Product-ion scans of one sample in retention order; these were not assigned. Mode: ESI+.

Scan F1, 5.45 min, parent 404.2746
1) 137.063; 9
2) 155.091; 9
3) 157.070; 8
4) 163.068; 7
5) 177.095; 8
6) 199.176; 7
7) 209.054; 7
8) 212.199; 7
9) 216.990; 7
10) 232.118; 8
11) 234.185; 7
12) 239.089; 8
13) 239.237; 7
14) 245.115; 9
15) 261.091; 7
16) 269.085; 7
17) 277.104; 8
18) 287.115; 8
19) 306.977; 9
20) 344.086; 8
21) 357.167; 12
22) 404.276; 100

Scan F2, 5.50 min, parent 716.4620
1) 158.959; 6
2) 159.117; 7
3) 169.023; 7
4) 224.136; 7
5) 234.187; 8
6) 273.158; 6
7) 320.995; 6
8) 356.873; 7
9) 360.251; 15
10) 363.255; 8
11) 374.174; 6
12) 374.222; 12
13) 376.246; 100
14) 377.252; 38
15) 378.248; 10
16) 408.185; 9
17) 422.247; 7
18) 483.100; 6
19) 509.039; 7
20) 518.146; 8
21) 531.271; 6
22) 564.408; 8

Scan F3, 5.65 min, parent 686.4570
1) 167.013; 7
2) 218.134; 9
3) 223.071; 6
4) 241.078; 7
5) 273.092; 7
6) 278.211; 6
7) 305.111; 7
8) 333.206; 8
9) 355.196; 9
10) 356.196; 11
11) 358.231; 6
12) 375.195; 6
13) 376.178; 7
14) 376.245; 100
15) 377.248; 35
16) 378.252; 15
17) 379.238; 6
18) 381.220; 10
19) 403.118; 6
20) 473.315; 6
21) 605.241; 6
22) 650.827; 10

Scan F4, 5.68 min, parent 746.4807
1) 151.070; 6
2) 223.124; 6
3) 234.187; 8
4) 235.129; 19
5) 237.134; 6
6) 288.158; 6
7) 346.230; 11
8) 356.170; 7
9) 376.245; 100
10) 377.245; 20
11) 378.248; 8
12) 391.208; 12
13) 392.236; 29
14) 393.227; 45
15) 393.294; 6
16) 394.234; 12
17) 434.252; 8
18) 435.255; 9
19) 436.257; 7
20) 622.545; 6
21) 702.382; 6
22) 746.489; 6

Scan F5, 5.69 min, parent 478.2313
1) 133.101; 2
2) 181.074; 2
3) 211.067; 1
4) 242.812; 2
5) 251.087; 2
6) 261.072; 2
7) 275.203; 2
8) 289.234; 2
9) 297.085; 2
10) 300.149; 1
11) 309.168; 2
12) 316.226; 2
13) 327.205; 1
14) 332.123; 1
15) 375.184; 2
16) 376.248; 2
17) 377.241; 2
18) 388.245; 2
19) 392.236; 1
20) 405.985; 2
21) 442.276; 2
22) 478.234; 100

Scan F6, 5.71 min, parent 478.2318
1) 164.079; 1
2) 202.889; 1
3) 205.050; 1
4) 246.166; 1
5) 277.123; 1
6) 302.225; 1
7) 309.206; 1
8) 324.191; 1
9) 327.327; 1
10) 338.101; 1
11) 345.235; 1
12) 347.179; 1
13) 361.384; 1
14) 376.248; 1
15) 377.247; 1
16) 393.230; 1
17) 445.395; 1
18) 446.047; 1
19) 476.238; 1
20) 476.291; 1
21) 478.234; 100

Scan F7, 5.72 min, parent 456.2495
1) 57.928; 13
2) 94.066; 11
3) 109.030; 12
4) 109.107; 13
5) 130.103; 11
6) 157.023; 10
7) 165.058; 25
8) 183.018; 19
9) 184.036; 13
10) 200.050; 18
11) 201.034; 14
12) 218.056; 21
13) 316.125; 10
14) 324.173; 10
15) 376.246; 43
16) 377.240; 20
17) 406.212; 13
18) 424.225; 100
19) 425.231; 33
20) 426.225; 35
21) 427.233; 21
22) 456.253; 24

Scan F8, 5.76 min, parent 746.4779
1) 235.133; 10
2) 275.129; 4
3) 375.210; 4
4) 376.248; 100
5) 377.246; 22
6) 378.252; 5
7) 379.204; 4
8) 391.206; 4
9) 392.237; 6
10) 393.227; 33
11) 394.233; 7
12) 395.236; 5

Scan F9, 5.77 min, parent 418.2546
1) 167.088; 4
2) 174.104; 4
3) 207.105; 4
4) 215.144; 4
5) 219.096; 15
6) 220.100; 7
7) 226.072; 4
8) 233.159; 5
9) 245.129; 4
10) 253.224; 5
11) 260.124; 4
12) 305.122; 4
13) 306.085; 4
14) 315.252; 6
15) 318.149; 5
16) 349.173; 6
17) 351.278; 5
18) 367.177; 5
19) 377.268; 4
20) 416.320; 5
21) 416.426; 4
22) 418.258; 100

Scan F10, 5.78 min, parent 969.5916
1) 211.069; 16
2) 223.062; 19
3) 251.097; 18
4) 269.105; 18
5) 291.126; 17
6) 292.134; 14
7) 309.143; 15
8) 331.158; 77
9) 337.172; 15
10) 349.168; 100
11) 350.175; 22
12) 353.168; 14
13) 367.182; 41
14) 368.182; 13
15) 423.216; 17
16) 463.237; 10
17) 543.299; 14
18) 583.325; 15
19) 624.370; 11
20) 641.368; 11
21) 659.374; 14
22) 663.385; 10

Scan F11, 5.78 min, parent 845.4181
1) 235.138; 9
2) 243.094; 8
3) 363.222; 9
4) 422.197; 9
5) 466.231; 10
6) 476.231; 9
7) 479.223; 10
8) 505.276; 11
9) 516.186; 9
10) 549.286; 16
11) 565.354; 8
12) 579.104; 8
13) 609.294; 39
14) 610.297; 19
15) 665.357; 23
16) 666.359; 31
17) 672.320; 9
18) 685.370; 9
19) 725.380; 31
20) 726.394; 15
21) 785.401; 10
22) 845.427; 100

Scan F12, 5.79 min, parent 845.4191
1) 139.008; 4
2) 179.033; 4
3) 333.225; 4
4) 393.216; 9
5) 394.267; 4
6) 418.252; 5
7) 478.226; 5
8) 488.217; 4
9) 491.164; 4
10) 506.300; 5
11) 531.155; 4
12) 539.263; 5
13) 549.271; 5
14) 550.279; 6
15) 609.295; 16
16) 610.296; 6
17) 665.361; 7
18) 666.353; 4
19) 725.382; 10
20) 726.385; 11
21) 785.405; 4
22) 845.422; 100

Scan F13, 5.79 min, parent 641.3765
1) 206.127; 9
2) 207.099; 23
3) 208.100; 4
4) 247.132; 13
5) 287.163; 11
6) 315.194; 22
7) 316.197; 4
8) 333.202; 100
9) 334.206; 21
10) 349.163; 7

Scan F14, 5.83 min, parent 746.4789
1) 153.055; 6
2) 173.133; 5
3) 205.092; 5
4) 232.090; 5
5) 235.129; 13
6) 261.081; 5
7) 262.843; 5
8) 336.182; 6
9) 341.245; 5
10) 347.238; 8
11) 354.244; 15
12) 375.217; 7
13) 376.243; 100
14) 377.245; 25
15) 390.239; 6
16) 392.239; 10
17) 393.230; 21
18) 394.230; 10
19) 395.237; 9
20) 418.257; 23
21) 419.253; 5
22) 439.225; 5

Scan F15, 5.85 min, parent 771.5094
1) 137.091; 8
2) 248.991; 9
3) 269.072; 9
4) 275.129; 8
5) 277.127; 10
6) 311.137; 9
7) 346.241; 15
8) 376.245; 100
9) 377.251; 37
10) 378.255; 13
11) 393.224; 10
12) 393.267; 13
13) 398.269; 68
14) 399.269; 16
15) 400.250; 13
16) 417.226; 26
17) 418.257; 100
18) 419.262; 25
19) 420.265; 12
20) 421.199; 11
21) 421.264; 9
22) 438.279; 9

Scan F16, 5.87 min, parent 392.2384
1) 99.045; 7
2) 135.143; 7
3) 138.088; 10
4) 181.055; 6
5) 194.091; 7
6) 205.087; 13
7) 209.077; 6
8) 235.130; 37
9) 247.136; 7
10) 262.176; 11
11) 289.175; 13
12) 317.208; 9
13) 324.249; 10
14) 335.217; 8
15) 335.246; 8
16) 346.232; 16
17) 347.245; 8
18) 348.186; 11
19) 352.227; 7
20) 359.216; 15
21) 365.087; 7
22) 392.241; 100

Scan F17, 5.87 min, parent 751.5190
1) 217.166; 6
2) 289.177; 4
3) 317.220; 4
4) 319.194; 6
5) 321.195; 5
6) 354.243; 18
7) 355.244; 6
8) 357.193; 5
9) 370.228; 4
10) 375.213; 12
11) 376.246; 49
12) 377.247; 17
13) 393.270; 5
14) 396.246; 4
15) 398.266; 100
16) 399.269; 32
17) 400.274; 4
18) 401.228; 7
19) 417.239; 5
20) 433.199; 5
21) 439.196; 4
22) 445.170; 4

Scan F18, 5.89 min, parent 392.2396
1) 126.091; 6
2) 135.041; 8
3) 138.025; 5
4) 142.128; 5
5) 170.112; 5
6) 178.074; 5
7) 235.133; 13
8) 256.889; 6
9) 279.166; 6
10) 289.099; 5
11) 289.185; 6
12) 291.171; 5
13) 295.182; 5
14) 297.134; 5
15) 315.224; 5
16) 322.724; 6
17) 343.198; 7
18) 346.236; 11
19) 351.216; 9
20) 353.203; 5
21) 368.205; 5
22) 392.242; 100

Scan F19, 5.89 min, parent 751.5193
1) 127.005; 4
2) 173.095; 5
3) 247.127; 6
4) 315.171; 4
5) 327.170; 6
6) 330.248; 5
7) 363.227; 4
8) 376.246; 42
9) 377.252; 16
10) 378.257; 9
11) 379.178; 4
12) 397.219; 5
13) 398.268; 100
14) 399.268; 33
15) 400.270; 6
16) 417.234; 4
17) 631.768; 4
18) 657.600; 4

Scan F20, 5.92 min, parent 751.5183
1) 376.246; 66
2) 377.251; 8
3) 398.267; 100
4) 399.271; 21
5) 400.268; 6

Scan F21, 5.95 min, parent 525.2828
1) 352.895; 9
2) 370.020; 9
3) 371.154; 10
4) 377.129; 9
5) 379.743; 12
6) 392.220; 9
7) 398.263; 9
8) 399.303; 9
9) 407.223; 15
10) 407.257; 12
11) 419.234; 11
12) 435.255; 21
13) 437.232; 13
14) 438.235; 12
15) 445.148; 9
16) 458.197; 12
17) 496.274; 9
18) 507.276; 22
19) 508.278; 14
20) 519.166; 9
21) 523.538; 9
22) 525.286; 100

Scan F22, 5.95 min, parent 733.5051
1) 149.061; 4
2) 207.107; 5
3) 325.192; 4
4) 354.242; 4
5) 356.213; 4
6) 358.237; 38
7) 359.211; 5
8) 359.242; 8
9) 360.254; 6
10) 362.264; 7
11) 376.244; 6
12) 377.247; 6
13) 378.230; 4
14) 386.146; 4
15) 398.265; 100
16) 399.270; 42
17) 400.276; 6
18) 418.271; 5
19) 540.958; 5
20) 564.361; 5
21) 576.143; 5

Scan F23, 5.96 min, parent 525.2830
1) 104.134; 5
2) 192.108; 6
3) 331.145; 5
4) 362.267; 5
5) 373.182; 5
6) 382.872; 6
7) 386.138; 5
8) 393.254; 5
9) 406.221; 5
10) 421.233; 5
11) 425.229; 11
12) 434.243; 6
13) 435.256; 12
14) 437.236; 8
15) 451.258; 6
16) 466.238; 6
17) 477.278; 5
18) 495.276; 11
19) 507.281; 18
20) 508.266; 7
21) 510.280; 5
22) 525.285; 100

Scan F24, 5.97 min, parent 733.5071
1) 105.071; 6
2) 164.937; 7
3) 187.153; 7
4) 253.066; 12
5) 293.116; 6
6) 338.227; 7
7) 358.236; 60
8) 359.238; 14
9) 360.254; 9
10) 362.184; 8
11) 368.082; 7
12) 375.724; 7
13) 376.245; 11
14) 378.906; 7
15) 392.238; 7
16) 398.267; 100
17) 399.222; 10
18) 399.272; 22
19) 437.266; 10
20) 527.316; 7
21) 731.351; 7
22) 731.856; 7

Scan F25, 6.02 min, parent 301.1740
1) 81.008; 3
2) 106.076; 3
3) 118.074; 3
4) 122.137; 3
5) 128.065; 3
6) 135.122; 3
7) 145.107; 3
8) 147.087; 3
9) 161.134; 6
10) 170.103; 4
11) 171.117; 3
12) 173.136; 3
13) 185.110; 3
14) 207.134; 5
15) 211.168; 3
16) 215.149; 3
17) 229.167; 3
18) 264.193; 4
19) 283.212; 3
20) 299.167; 3
21) 299.199; 14
22) 301.174; 100

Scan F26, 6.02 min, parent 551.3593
1) 165.097; 4
2) 220.142; 4
3) 251.126; 4
4) 263.132; 44
5) 264.134; 5
6) 269.139; 5
7) 275.198; 6
8) 279.190; 5
9) 281.145; 26
10) 282.145; 10
11) 283.150; 7
12) 293.210; 5
13) 295.157; 53
14) 296.162; 6
15) 299.151; 10
16) 313.169; 67
17) 314.171; 8
18) 315.174; 5
19) 331.179; 17
20) 336.186; 4
21) 537.364; 5
22) 551.361; 100

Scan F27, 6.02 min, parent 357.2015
1) 271.129; 9
2) 279.192; 100
3) 280.197; 13
4) 354.262; 6
5) 355.264; 4
6) 357.205; 6

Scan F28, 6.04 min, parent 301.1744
1) 113.061; 4
2) 119.083; 3
3) 129.071; 3
4) 145.107; 4
5) 154.086; 6
6) 167.082; 4
7) 169.095; 4
8) 170.101; 4
9) 185.140; 4
10) 193.113; 3
11) 194.115; 4
12) 201.169; 4
13) 209.128; 3
14) 235.168; 3
15) 237.162; 4
16) 257.192; 3
17) 269.152; 3
18) 275.062; 4
19) 284.292; 3
20) 299.165; 7
21) 299.196; 6
22) 301.175; 100

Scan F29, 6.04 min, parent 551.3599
1) 263.131; 24
2) 264.135; 5
3) 275.199; 3
4) 279.190; 4
5) 281.141; 26
6) 293.208; 3
7) 295.157; 61
8) 296.162; 9
9) 299.152; 7
10) 301.167; 3
11) 313.168; 52
12) 314.171; 12
13) 331.179; 13
14) 519.332; 3
15) 551.362; 100

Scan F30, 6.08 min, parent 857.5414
1) 295.157; 9
2) 301.176; 100
3) 302.179; 15
4) 313.172; 6
5) 507.296; 5
6) 551.357; 6
7) 579.361; 6
8) 580.358; 4
9) 857.543; 26

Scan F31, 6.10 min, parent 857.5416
1) 295.156; 9
2) 301.176; 100
3) 302.177; 22
4) 313.169; 10
5) 349.170; 4
6) 367.185; 4
7) 551.361; 7
8) 579.359; 13
9) 580.374; 4
10) 587.357; 7
11) 857.545; 48

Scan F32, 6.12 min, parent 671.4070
1) 230.888; 4
2) 279.195; 6
3) 301.174; 100
4) 302.178; 28
5) 303.186; 4
6) 363.214; 4
7) 382.244; 4
8) 383.219; 5
9) 393.241; 9
10) 412.180; 6
11) 413.190; 4
12) 414.237; 5
13) 415.205; 10
14) 416.209; 8
15) 418.258; 7
16) 572.341; 5
17) 669.415; 7
18) 671.408; 6

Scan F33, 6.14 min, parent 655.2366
1) 233.125; 3
2) 301.173; 7
3) 346.233; 6
4) 347.234; 3
5) 376.246; 4
6) 399.211; 3
7) 401.242; 3
8) 402.103; 3
9) 523.200; 6
10) 525.205; 3
11) 526.219; 3
12) 539.228; 11
13) 540.225; 3
14) 551.226; 4
15) 552.245; 3
16) 553.208; 6
17) 554.213; 3
18) 568.234; 11
19) 569.234; 4
20) 577.224; 3
21) 611.253; 3
22) 655.238; 100

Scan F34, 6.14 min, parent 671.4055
1) 112.957; 8
2) 156.024; 9
3) 175.113; 8
4) 177.097; 9
5) 190.094; 8
6) 199.094; 10
7) 201.084; 8
8) 301.174; 100
9) 302.177; 23
10) 316.195; 11
11) 321.091; 8
12) 346.233; 17
13) 347.235; 12
14) 364.230; 9
15) 415.111; 12
16) 415.202; 21
17) 418.246; 8
18) 550.553; 8
19) 591.322; 8
20) 593.279; 12
21) 668.364; 8
22) 669.417; 18

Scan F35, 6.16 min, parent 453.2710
1) 128.101; 5
2) 137.103; 4
3) 198.052; 14
4) 212.196; 4
5) 230.121; 4
6) 241.038; 4
7) 251.134; 5
8) 257.134; 6
9) 273.172; 5
10) 278.212; 5
11) 280.167; 5
12) 299.164; 4
13) 313.174; 4
14) 317.131; 5
15) 327.057; 5
16) 331.133; 6
17) 333.212; 5
18) 376.254; 8
19) 388.476; 4
20) 431.184; 4
21) 444.288; 5
22) 453.272; 100

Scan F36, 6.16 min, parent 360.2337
1) 105.075; 9
2) 106.070; 8
3) 107.088; 8
4) 121.104; 8
5) 122.069; 8
6) 131.088; 10
7) 137.058; 9
8) 141.072; 11
9) 148.117; 8
10) 183.118; 8
11) 191.067; 12
12) 192.071; 18
13) 198.093; 9
14) 213.131; 8
15) 222.156; 14
16) 279.193; 19
17) 280.198; 23
18) 317.248; 9
19) 341.212; 11
20) 358.207; 13
21) 358.231; 8
22) 360.234; 100

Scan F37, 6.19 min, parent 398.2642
1) 135.118; 5
2) 156.107; 7
3) 159.100; 4
4) 166.055; 5
5) 216.122; 11
6) 219.097; 8
7) 229.074; 5
8) 241.053; 5
9) 268.201; 5
10) 301.176; 9
11) 313.140; 6
12) 313.166; 7
13) 341.179; 5
14) 352.128; 6
15) 353.175; 10
16) 365.262; 5
17) 376.758; 5
18) 380.247; 5
19) 381.269; 5
20) 395.253; 5
21) 396.253; 7
22) 398.268; 100

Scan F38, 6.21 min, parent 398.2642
1) 97.029; 6
2) 116.067; 4
3) 130.094; 4
4) 158.114; 7
5) 184.091; 4
6) 201.116; 4
7) 217.127; 5
8) 239.235; 7
9) 256.245; 5
10) 268.155; 6
11) 278.219; 5
12) 282.169; 5
13) 312.107; 4
14) 313.165; 13
15) 320.692; 5
16) 333.159; 5
17) 336.261; 7
18) 353.175; 7
19) 361.235; 6
20) 395.239; 6
21) 396.271; 9
22) 398.266; 100

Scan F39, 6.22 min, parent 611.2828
1) 231.100; 8
2) 264.132; 8
3) 279.193; 14
4) 301.176; 38
5) 357.200; 10
6) 421.232; 12
7) 465.223; 29
8) 466.232; 16
9) 480.278; 8
10) 493.263; 8
11) 494.268; 20
12) 523.228; 14
13) 538.255; 22
14) 539.259; 22
15) 551.264; 8
16) 554.766; 9
17) 565.281; 13
18) 567.296; 27
19) 567.372; 8
20) 568.306; 10
21) 605.780; 8
22) 611.282; 100

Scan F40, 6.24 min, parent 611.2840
1) 217.068; 9
2) 228.107; 14
3) 271.110; 9
4) 279.204; 10
5) 301.176; 27
6) 356.208; 10
7) 357.199; 37
8) 357.232; 12
9) 421.231; 21
10) 438.980; 11
11) 465.234; 39
12) 466.231; 27
13) 494.277; 16
14) 538.252; 27
15) 539.270; 12
16) 551.258; 11
17) 562.943; 10
18) 565.279; 17
19) 566.283; 11
20) 567.298; 35
21) 568.308; 14
22) 611.288; 100

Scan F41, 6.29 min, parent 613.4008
1) 158.115; 9
2) 171.097; 9
3) 186.152; 12
4) 204.079; 9
5) 228.836; 9
6) 245.116; 9
7) 279.192; 26
8) 280.201; 9
9) 284.098; 10
10) 301.175; 100
11) 302.174; 25
12) 337.188; 10
13) 357.204; 27
14) 357.236; 12
15) 358.230; 22
16) 359.203; 14
17) 361.222; 9
18) 466.246; 9
19) 538.255; 9
20) 543.150; 9
21) 611.289; 26
22) 611.840; 11

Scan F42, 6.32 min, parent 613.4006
1) 157.110; 6
2) 223.044; 7
3) 233.147; 8
4) 279.188; 9
5) 280.200; 7
6) 293.211; 6
7) 301.174; 100
8) 302.179; 15
9) 319.179; 6
10) 338.248; 7
11) 339.146; 7
12) 339.191; 10
13) 346.197; 7
14) 357.198; 6
15) 358.228; 7
16) 359.654; 7
17) 376.253; 9
18) 392.188; 8
19) 483.267; 7
20) 610.261; 8
21) 611.283; 10
22) 611.343; 6

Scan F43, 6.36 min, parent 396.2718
1) 95.075; 10
2) 98.034; 8
3) 106.080; 10
4) 110.094; 13
5) 123.117; 8
6) 125.054; 9
7) 156.102; 52
8) 157.013; 8
9) 157.096; 9
10) 188.110; 8
11) 211.064; 9
12) 216.123; 77
13) 235.123; 10
14) 251.153; 8
15) 270.154; 9
16) 290.145; 9
17) 308.800; 8
18) 337.261; 8
19) 361.232; 10
20) 369.190; 10
21) 394.263; 21
22) 396.273; 100

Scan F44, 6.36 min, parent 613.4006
1) 205.161; 7
2) 217.042; 8
3) 229.082; 7
4) 257.119; 7
5) 259.216; 8
6) 263.129; 12
7) 279.189; 36
8) 298.190; 8
9) 301.173; 100
10) 302.178; 39
11) 311.728; 7
12) 319.211; 8
13) 339.190; 9
14) 340.209; 7
15) 354.231; 8
16) 354.314; 8
17) 356.152; 7
18) 357.198; 10
19) 359.226; 13
20) 375.188; 8
21) 431.246; 7
22) 465.206; 7

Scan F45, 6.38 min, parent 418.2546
1) 132.082; 3
2) 159.091; 10
3) 160.075; 10
4) 161.078; 4
5) 177.103; 4
6) 219.100; 3
7) 221.114; 3
8) 233.118; 3
9) 259.128; 5
10) 331.151; 3
11) 333.172; 3
12) 365.260; 9
13) 366.261; 10
14) 383.220; 3
15) 383.269; 37
16) 384.272; 11
17) 385.277; 3
18) 397.288; 6
19) 398.287; 7
20) 415.288; 5
21) 416.300; 3
22) 418.258; 100

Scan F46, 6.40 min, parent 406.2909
1) 123.048; 3
2) 139.112; 2
3) 179.103; 3
4) 181.050; 2
5) 185.078; 3
6) 193.091; 3
7) 223.074; 3
8) 263.158; 3
9) 285.072; 3
10) 288.158; 3
11) 295.064; 3
12) 297.205; 3
13) 307.206; 2
14) 316.709; 3
15) 337.209; 4
16) 346.197; 3
17) 357.226; 3
18) 367.196; 3
19) 388.186; 2
20) 401.262; 2
21) 404.266; 3
22) 406.292; 100

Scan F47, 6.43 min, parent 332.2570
1) 94.059; 4
2) 121.025; 3
3) 121.065; 19
4) 138.092; 15
5) 139.100; 4
6) 175.114; 4
7) 193.084; 7
8) 204.113; 10
9) 206.126; 5
10) 207.102; 16
11) 225.127; 3
12) 233.115; 4
13) 245.115; 5
14) 247.129; 9
15) 273.148; 8
16) 280.127; 4
17) 293.129; 3
18) 294.320; 4
19) 313.195; 4
20) 313.276; 4
21) 316.226; 3
22) 332.260; 100

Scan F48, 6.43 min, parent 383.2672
1) 112.111; 16
2) 122.065; 5
3) 140.108; 22
4) 141.113; 10
5) 149.093; 6
6) 159.080; 6
7) 160.073; 7
8) 168.141; 10
9) 186.149; 100
10) 187.149; 14
11) 199.179; 8
12) 263.131; 6
13) 296.225; 9
14) 315.195; 6
15) 317.212; 6
16) 321.259; 6
17) 337.178; 10
18) 365.234; 8
19) 366.303; 55
20) 367.304; 27
21) 381.227; 10
22) 383.265; 9

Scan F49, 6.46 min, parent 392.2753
1) 138.081; 7
2) 141.112; 9
3) 150.985; 7
4) 193.089; 7
5) 216.138; 7
6) 223.135; 7
7) 235.134; 16
8) 248.166; 8
9) 249.147; 11
10) 251.138; 9
11) 267.152; 7
12) 275.167; 7
13) 279.194; 33
14) 307.156; 7
15) 323.264; 7
16) 349.189; 9
17) 353.179; 9
18) 360.249; 15
19) 361.242; 13
20) 381.277; 11
21) 388.206; 8
22) 392.278; 100

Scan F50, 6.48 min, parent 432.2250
1) 74.884; 2
2) 146.118; 2
3) 155.103; 2
4) 186.153; 3
5) 205.167; 2
6) 212.200; 5
7) 219.987; 2
8) 230.211; 2
9) 275.123; 2
10) 288.933; 2
11) 289.121; 2
12) 317.212; 3
13) 347.001; 2
14) 347.157; 2
15) 350.890; 2
16) 357.168; 2
17) 366.291; 2
18) 366.404; 2
19) 367.299; 2
20) 384.305; 2
21) 399.260; 2
22) 432.230; 100

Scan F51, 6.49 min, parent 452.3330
1) 187.112; 5
2) 212.199; 6
3) 240.232; 7
4) 241.137; 6
5) 252.192; 6
6) 258.118; 6
7) 281.114; 6
8) 301.175; 6
9) 313.181; 8
10) 323.206; 6
11) 371.131; 5
12) 374.269; 6
13) 378.258; 5
14) 392.169; 5
15) 392.267; 5
16) 392.997; 6
17) 403.182; 6
18) 405.211; 6
19) 440.057; 7
20) 449.214; 6
21) 450.201; 8
22) 452.335; 100

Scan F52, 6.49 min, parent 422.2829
1) 149.029; 7
2) 173.130; 8
3) 179.067; 17
4) 189.162; 8
5) 206.114; 16
6) 211.094; 30
7) 212.206; 8
8) 219.101; 29
9) 220.098; 12
10) 234.190; 14
11) 239.161; 10
12) 247.133; 13
13) 261.133; 7
14) 266.161; 9
15) 276.150; 8
16) 295.236; 7
17) 331.155; 9
18) 332.167; 7
19) 338.197; 8
20) 346.235; 13
21) 361.248; 7
22) 422.287; 100

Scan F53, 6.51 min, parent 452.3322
1) 156.052; 4
2) 161.127; 6
3) 196.090; 5
4) 199.145; 5
5) 201.082; 6
6) 252.197; 13
7) 253.192; 5
8) 263.134; 5
9) 300.015; 4
10) 301.173; 5
11) 316.150; 4
12) 319.104; 4
13) 373.205; 5
14) 378.247; 4
15) 378.274; 5
16) 381.202; 5
17) 384.103; 4
18) 390.295; 4
19) 406.293; 9
20) 417.267; 4
21) 449.241; 4
22) 452.335; 100

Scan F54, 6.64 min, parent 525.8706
1) 140.107; 6
2) 158.117; 21
3) 163.146; 6
4) 203.151; 5
5) 338.267; 6
6) 357.243; 100
7) 357.743; 42
8) 358.238; 15
9) 358.735; 7
10) 359.236; 6
11) 360.245; 5
12) 376.218; 47
13) 377.221; 20
14) 394.228; 17
15) 395.239; 11
16) 525.873; 18

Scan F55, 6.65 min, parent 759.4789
1) 124.076; 4
2) 331.153; 6
3) 338.271; 6
4) 360.252; 34
5) 361.253; 18
6) 362.250; 4
7) 376.216; 100
8) 377.219; 28
9) 394.227; 11
10) 395.229; 4
11) 418.261; 5
12) 419.241; 7
13) 420.209; 5
14) 420.279; 5
15) 421.231; 5
16) 422.226; 24
17) 423.224; 5
18) 425.281; 11
19) 440.234; 15
20) 441.242; 7
21) 697.526; 5
22) 759.484; 45

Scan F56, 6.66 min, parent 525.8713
1) 140.106; 36
2) 158.118; 36
3) 159.124; 5
4) 169.106; 5
5) 249.140; 8
6) 338.271; 17
7) 357.242; 100
8) 357.389; 6
9) 357.744; 46
10) 358.241; 20
11) 358.731; 6
12) 359.240; 8
13) 359.747; 5
14) 360.258; 15
15) 376.217; 73
16) 377.221; 24
17) 377.753; 4
18) 378.217; 7
19) 380.212; 8
20) 394.226; 26
21) 395.234; 5
22) 525.875; 25

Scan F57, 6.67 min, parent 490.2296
1) 145.100; 2
2) 162.028; 2
3) 173.129; 2
4) 195.193; 2
5) 215.068; 2
6) 217.125; 2
7) 263.141; 2
8) 278.129; 2
9) 336.100; 2
10) 338.267; 2
11) 349.245; 2
12) 358.308; 2
13) 359.684; 2
14) 360.254; 5
15) 361.260; 3
16) 364.726; 2
17) 392.177; 2
18) 392.208; 2
19) 444.204; 2
20) 484.221; 2
21) 487.283; 2
22) 490.234; 100

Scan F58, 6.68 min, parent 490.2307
1) 162.028; 1
2) 163.154; 1
3) 165.056; 1
4) 167.016; 1
5) 258.076; 1
6) 296.162; 1
7) 306.113; 1
8) 351.248; 1
9) 357.237; 1
10) 360.252; 1
11) 376.213; 1
12) 411.828; 1
13) 473.329; 1
14) 475.140; 1
15) 487.321; 1
16) 487.378; 1
17) 490.233; 100

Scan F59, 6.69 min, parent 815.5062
1) 232.141; 5
2) 270.146; 5
3) 313.159; 6
4) 352.196; 5
5) 360.252; 14
6) 363.274; 5
7) 371.177; 5
8) 393.189; 5
9) 413.251; 5
10) 475.357; 6
11) 476.225; 5
12) 479.236; 5
13) 480.203; 9
14) 481.176; 5
15) 481.390; 5
16) 498.296; 5
17) 520.118; 5
18) 550.713; 6
19) 704.709; 6
20) 743.080; 6
21) 813.420; 5
22) 815.510; 100

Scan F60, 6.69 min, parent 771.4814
1) 90.075; 7
2) 139.864; 11
3) 158.967; 7
4) 165.092; 8
5) 237.215; 7
6) 288.198; 8
7) 301.176; 7
8) 348.207; 7
9) 360.248; 23
10) 361.261; 7
11) 363.191; 7
12) 363.239; 7
13) 374.285; 7
14) 376.220; 7
15) 432.255; 7
16) 434.197; 7
17) 434.261; 8
18) 437.276; 8
19) 696.486; 7
20) 702.856; 7
21) 755.441; 7
22) 771.490; 100

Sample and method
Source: Cyanobacteria
Acquired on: maXis
Preparation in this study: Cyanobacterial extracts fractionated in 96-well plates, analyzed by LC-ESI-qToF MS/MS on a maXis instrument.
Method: LC-ESI-qToF MS/MS, maXis
Data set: Cyanobacteria
